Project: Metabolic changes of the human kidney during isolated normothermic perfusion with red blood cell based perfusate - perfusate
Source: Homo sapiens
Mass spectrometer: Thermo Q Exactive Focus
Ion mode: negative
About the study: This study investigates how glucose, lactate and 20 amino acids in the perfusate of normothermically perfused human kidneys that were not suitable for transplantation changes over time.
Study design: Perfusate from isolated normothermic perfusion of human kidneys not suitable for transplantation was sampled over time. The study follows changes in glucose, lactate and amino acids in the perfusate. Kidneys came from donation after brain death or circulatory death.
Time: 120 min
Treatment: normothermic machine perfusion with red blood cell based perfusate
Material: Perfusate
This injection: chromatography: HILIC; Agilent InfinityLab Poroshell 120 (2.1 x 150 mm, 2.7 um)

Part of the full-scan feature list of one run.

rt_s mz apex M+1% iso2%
685 125.900 3.6e4 - -
685 96.986 4.3e4 - -
685 232.979 4.3e4 - -
685 370.061 3.1e4 - -
686 190.036 5.6e4 - -
686 245.015 4.7e4 - -
686 76.970 4.3e4 - -
686 214.048 3.5e4 - -
686 331.114 3.1e4 - -
686 95.980 8.0e4 - -
686 316.116 4.2e4 - -
686 364.055 3.7e4 - -
687 210.992 5.4e4 - -
687 303.083 4.9e4 - -
687 173.072 4.5e4 - -
687 436.059 3.1e4 - -
687 191.056 6.9e4 - -
687 427.007 6.7e4 - -
687 403.076 4.5e4 - -
688 157.006 6.9e4 - -
688 221.066 5.0e4 - -
689 202.036 8.0e4 - -
689 225.008 3.6e4 - -
689 601.138 2.5e5 19 -
689 228.876 5.1e4 - -
689 371.083 4.4e4 - -
690 189.088 4.4e4 - -
690 125.900 3.0e4 - -
690 576.189 4.3e4 - -
690 111.947 3.3e4 - -
691 390.064 7.0e4 - -
691 140.986 4.9e4 - -
691 159.078 4.2e4 - -
692 271.093 1.6e5 - -
692 158.993 1.3e5 - -
692 272.826 7.4e4 - -
692 274.824 7.2e4 - -
692 290.088 1.9e5 - -
692 100.985 5.4e4 - -
692 287.081 2.7e5 - -
692 196.976 2.7e5 - -
692 386.049 1.2e5 15 -
692 246.950 8.1e4 - -
692 311.086 6.0e4 - -
692 431.016 5.4e4 - -
692 214.859 5.2e4 - -
692 176.064 4.5e4 - -
692 210.910 4.1e4 - -
693 217.854 1.1e5 - -
693 306.083 4.2e4 - -
693 204.015 3.3e4 - -
693 284.919 3.0e4 - -
693 98.974 8.7e4 - -
693 125.900 3.6e4 - -
693 162.041 7.7e4 - -
693 294.831 7.2e4 31 -
693 198.893 4.8e4 - -
693 159.965 4.0e4 - -
693 272.876 3.7e4 - -
693 314.880 3.7e4 - -
693 192.911 3.6e4 - -
693 272.883 3.6e4 - -
693 384.055 3.2e4 - -
694 274.872 2.1e5 - -
694 254.913 2.0e5 - -
694 197.895 1.7e5 - -
694 373.065 1.3e5 - -
694 195.906 1.1e5 - -
694 216.928 9.0e4 - -
694 167.983 8.0e4 - -
694 181.900 6.6e4 - -
694 238.918 5.4e4 - -
694 439.086 4.1e4 - -
694 270.878 3.8e4 - -
694 275.872 3.5e4 - -
694 463.066 3.3e4 - -
694 147.946 3.2e4 - -
694 178.951 9.7e4 - -
694 292.923 9.5e4 - -
694 258.877 4.5e4 - -
694 232.998 3.5e4 - -
694 464.021 3.1e4 - -
695 189.004 3.6e4 - -
695 389.050 1.3e5 - -
695 178.884 4.8e4 - -
695 203.916 4.7e4 - -
695 175.946 3.4e4 - -
695 288.949 3.1e4 - -
695 386.039 8.9e4 - -
695 186.965 3.4e4 - -
696 234.933 1.3e5 - -
696 314.889 1.2e5 - -
696 314.899 9.7e4 - -
696 194.937 7.2e4 - -
696 159.077 3.7e4 - -
696 541.053 4.5e4 - -
697 370.910 1.8e5 - -
697 115.003 8.7e4 - -
697 154.015 3.8e4 - -
697 259.022 3.2e4 - -
698 470.879 7.2e4 - -
698 202.948 6.6e4 - -
698 294.915 1.5e5 - -
698 162.982 6.6e4 - -
698 119.070 5.6e4 - -
699 212.912 1.1e5 - -
699 89.991 7.1e4 - -
699 560.019 8.5e4 - -
699 360.958 6.8e4 - -
700 270.908 1.4e5 - -
700 449.901 7.4e4 - -
700 175.004 2.3e5 - -
700 314.889 1.3e5 - -
700 124.040 9.8e4 - -
700 378.912 8.7e4 - -
700 466.071 7.7e4 - -
700 709.029 6.4e4 - -
700 118.998 1.1e5 - -
700 294.890 6.3e4 - -
701 349.099 1.2e5 - -
701 202.987 1.3e5 - -
701 272.887 1.9e5 - -
701 504.994 1.5e5 - -
701 663.852 1.1e5 - -
701 450.900 1.0e5 - -
702 394.872 1.5e5 - -
702 439.085 1.5e5 - -
702 348.865 1.3e5 - -
702 260.077 1.3e5 - -
702 570.800 9.2e4 - -
702 640.002 1.8e5 - -
702 679.123 1.7e5 - -
702 626.837 1.6e5 - -
702 564.832 1.2e5 - -
702 802.799 1.0e5 - -
702 350.049 9.0e4 - -
703 466.863 2.5e5 - -
703 177.964 2.1e5 - -
703 450.845 1.3e5 - -
703 819.284 1.2e5 - -
703 388.867 2.0e5 - -
704 713.836 2.3e5 - -
704 205.035 1.7e5 - -
704 751.833 1.7e5 - -
704 366.982 1.4e5 - -
704 615.369 1.1e5 - -
704 731.304 1.1e5 - -
704 86.975 2.1e5 - -
704 202.987 1.9e5 - -
704 292.086 1.2e5 - -
704 758.765 1.2e5 - -
704 554.844 2.4e5 - -
705 759.762 1.3e5 - -
705 584.975 1.3e5 - -
705 643.324 1.5e5 - -
706 639.006 2.5e5 - -
706 234.975 2.1e5 - -
706 907.851 2.0e5 - -
706 636.823 1.4e5 - -
706 109.041 7.4e4 - -
706 791.328 2.7e5 - -
706 889.796 2.7e5 - -
706 731.893 2.3e5 - -
706 724.828 2.1e5 - -
706 879.807 1.9e5 - -
706 93.981 1.8e5 - -
706 714.818 1.7e5 - -
706 534.870 1.6e5 - -
706 538.857 1.4e5 - -
706 711.360 1.4e5 - -
706 818.784 1.3e5 - -
706 555.343 2.4e5 - -
706 70.419 1.2e5 - -
707 879.308 2.1e5 - -
707 791.828 2.6e5 - -
708 394.836 2.5e5 - -
708 995.328 2.4e5 - -
708 76.979 2.4e5 - -
708 353.927 2.3e5 - -
708 801.815 2.0e5 - -
708 819.872 1.9e5 - -
708 111.009 1.8e5 - -
708 974.273 1.5e5 - -
708 727.794 1.0e5 - -
708 149.009 1.6e5 - -
708 568.840 2.5e5 - -
708 159.102 1.9e5 - -
708 570.800 1.5e5 - -
708 467.861 1.4e5 - -
709 626.838 1.9e5 - -
709 195.935 2.6e5 - -
709 199.957 2.4e5 - -
709 732.391 1.6e5 - -
709 643.325 1.2e5 - -
710 85.029 9.9e4 - -
710 625.856 2.4e5 - -
710 76.979 2.3e5 - -
710 446.027 1.5e5 - -
711 118.999 6.9e4 - -
711 76.979 2.7e5 - -
711 121.039 2.3e5 - -
711 357.910 2.1e5 - -
711 201.413 1.8e5 - -
711 548.845 1.7e5 - -
711 935.892 1.2e5 - -
711 360.957 7.1e4 - -
712 813.965 1.4e5 - -
712 403.832 1.6e5 - -
712 496.026 1.7e5 - -
712 332.083 1.7e5 - -
712 584.975 1.5e5 - -
712 538.858 1.3e5 - -
712 252.944 1.7e5 - -
712 450.845 1.7e5 - -
712 217.003 1.2e5 - -
713 412.847 1.4e5 - -
713 445.034 2.0e5 - -
713 268.938 1.1e5 - -
713 186.929 2.1e5 - -
713 276.880 1.2e5 - -
714 436.883 7.0e4 - -
714 393.877 2.0e5 - -
714 180.900 1.9e5 - -
714 626.837 1.4e5 - -
714 312.964 9.9e4 - -
714 201.026 1.5e5 - -
714 348.104 1.2e5 - -
714 270.908 8.2e4 - -
714 292.086 6.6e4 - -
715 342.938 1.6e5 - -
715 350.744 2.7e5 - -
715 227.201 1.1e5 - -
715 351.102 1.5e5 - -
715 118.999 5.2e4 - -
716 162.893 1.5e5 - -
716 465.041 5.7e4 - -
716 313.355 1.1e5 - -
716 302.836 7.6e4 - -
717 193.911 1.6e5 - -
717 85.029 9.2e4 - -
717 235.923 5.9e4 - -
717 348.816 9.4e4 - -
717 167.057 9.3e4 - -
717 436.884 6.2e4 - -
717 143.071 5.4e4 - -
718 171.102 1.1e5 - -
718 171.139 9.3e4 - -
718 161.045 7.2e4 - -
718 174.900 1.5e5 - -
718 186.929 1.1e5 - -
718 160.893 8.2e4 - -
718 87.045 5.7e4 - -
718 140.986 4.9e4 - -
718 802.798 4.8e4 - -
718 76.979 1.4e5 - -
718 154.062 1.1e5 - -
718 128.951 4.1e4 - -
719 156.895 1.7e5 - -
719 311.168 4.7e4 - -
719 168.050 8.1e4 - -
719 256.871 7.7e4 - -
719 294.998 7.6e4 - -
719 354.928 5.1e4 - -
719 217.003 1.1e5 - -
719 819.871 6.3e4 - -
720 312.900 7.0e4 - -
720 294.890 6.6e4 - -
720 156.999 1.8e5 - -
720 236.971 6.8e4 - -
720 122.025 4.3e4 - -
720 351.090 9.7e4 - -
720 117.928 5.5e4 - -
720 283.899 4.2e4 - -
721 135.971 2.0e5 - -
721 79.966 3.6e4 - -
721 350.749 1.5e5 - -
721 202.948 7.1e4 - -
721 436.884 5.0e4 - -
721 394.882 4.3e4 - -
721 157.087 7.7e4 - -
721 395.857 3.8e4 - -
721 306.875 1.7e5 - -
722 809.803 9.0e4 - -
722 187.107 8.3e4 - -
722 142.996 3.6e4 - -
722 182.093 7.7e4 - -
722 168.980 6.5e4 - -
722 308.877 4.3e4 - -
722 140.986 6.3e4 - -
722 465.042 5.6e4 - -
723 721.824 9.5e4 - -
723 350.739 8.3e4 - -
723 897.783 6.8e4 - -
723 119.069 5.4e4 - -
723 612.757 4.5e4 - -
723 926.325 3.3e4 - -
723 307.876 1.5e5 - -
723 78.956 9.6e4 - -
723 484.025 4.4e4 - -
724 165.951 1.1e5 - -
724 196.895 9.3e4 - -
724 125.900 5.8e4 - -
724 563.181 3.9e4 - -
724 414.980 1.6e5 - -
724 96.976 4.1e4 - -
725 240.020 7.5e4 - -
725 797.889 5.3e4 - -
725 306.376 1.4e5 - -
725 168.050 7.6e4 - -
725 916.760 5.7e4 - -
726 394.872 5.0e4 - -
726 171.139 9.9e4 - -
726 136.991 6.1e4 - -
726 545.862 5.4e4 - -
726 79.957 3.6e4 - -
726 954.714 3.4e4 - -
726 187.107 8.2e4 - -
726 565.843 7.1e4 - -
726 234.379 5.3e4 - -
726 166.023 5.1e4 - -
727 351.100 7.7e4 - -
727 327.839 6.8e4 - -
727 134.865 4.0e4 - -
727 143.021 3.1e4 - -
727 740.801 1.7e5 - -
727 349.098 8.0e4 - -
727 182.094 7.4e4 - -
727 360.957 6.6e4 - -
727 652.822 5.9e4 - -
727 486.854 5.2e4 - -
727 153.992 3.4e4 - -
728 566.839 1.4e5 - -
728 205.159 6.8e4 - -
728 430.832 6.4e4 - -
728 171.139 9.7e4 - -
728 621.929 6.5e4 - -
728 224.096 4.7e4 - -
728 313.355 4.6e4 - -
728 294.998 3.6e4 - -
728 86.974 3.2e4 - -
728 194.410 1.2e5 - -
728 828.781 5.9e4 - -
729 241.012 9.6e4 - -
729 444.796 4.1e4 - -
729 174.012 6.9e4 - -
729 128.951 4.2e4 - -
730 250.145 5.5e4 - -
730 816.712 4.3e4 - -
730 394.872 4.3e4 - -
730 151.051 4.2e4 - -
730 847.758 3.5e4 - -
730 174.907 1.1e5 - -
730 167.057 1.0e5 - -
730 196.895 7.6e4 - -
730 427.835 4.7e4 - -
730 161.108 4.4e4 - -
730 151.040 4.2e4 - -
730 119.976 3.6e4 - -
730 158.046 3.4e4 - -
730 96.986 3.2e4 - -
730 168.050 6.6e4 - -
730 241.217 6.4e4 - -
730 157.044 5.7e4 - -
730 228.004 4.2e4 - -
730 147.066 3.2e4 - -
731 214.916 2.0e5 - -
731 174.891 1.5e5 - -
731 276.972 1.1e5 - -
731 342.316 7.0e4 - -
731 675.960 6.5e4 - -
731 671.799 5.6e4 - -
731 555.153 3.9e4 - -
731 294.894 3.7e4 - -
731 79.957 3.3e4 - -
731 954.714 3.2e4 - -
731 778.756 9.8e4 - -
731 111.000 7.0e4 - -
731 159.893 4.4e4 - -
731 315.254 4.0e4 - -
731 88.012 3.7e4 - -
731 116.978 3.6e4 - -
731 157.035 3.6e4 - -
731 120.012 3.2e4 - -
731 111.947 6.7e4 - -
731 160.968 4.7e4 - -
732 115.007 2.8e5 - -
732 194.946 1.1e5 - -
732 171.140 8.9e4 - -
732 76.979 8.0e4 - -
732 274.938 5.0e4 - -
732 134.866 4.4e4 - -
732 119.070 4.4e4 - -
732 759.780 4.3e4 - -
732 352.943 3.5e4 - -
732 253.217 3.0e4 - -
733 213.916 2.4e5 - -
733 273.937 1.2e5 - -
733 140.011 1.1e5 - -
733 311.893 9.1e4 - -
733 501.995 5.5e4 - -
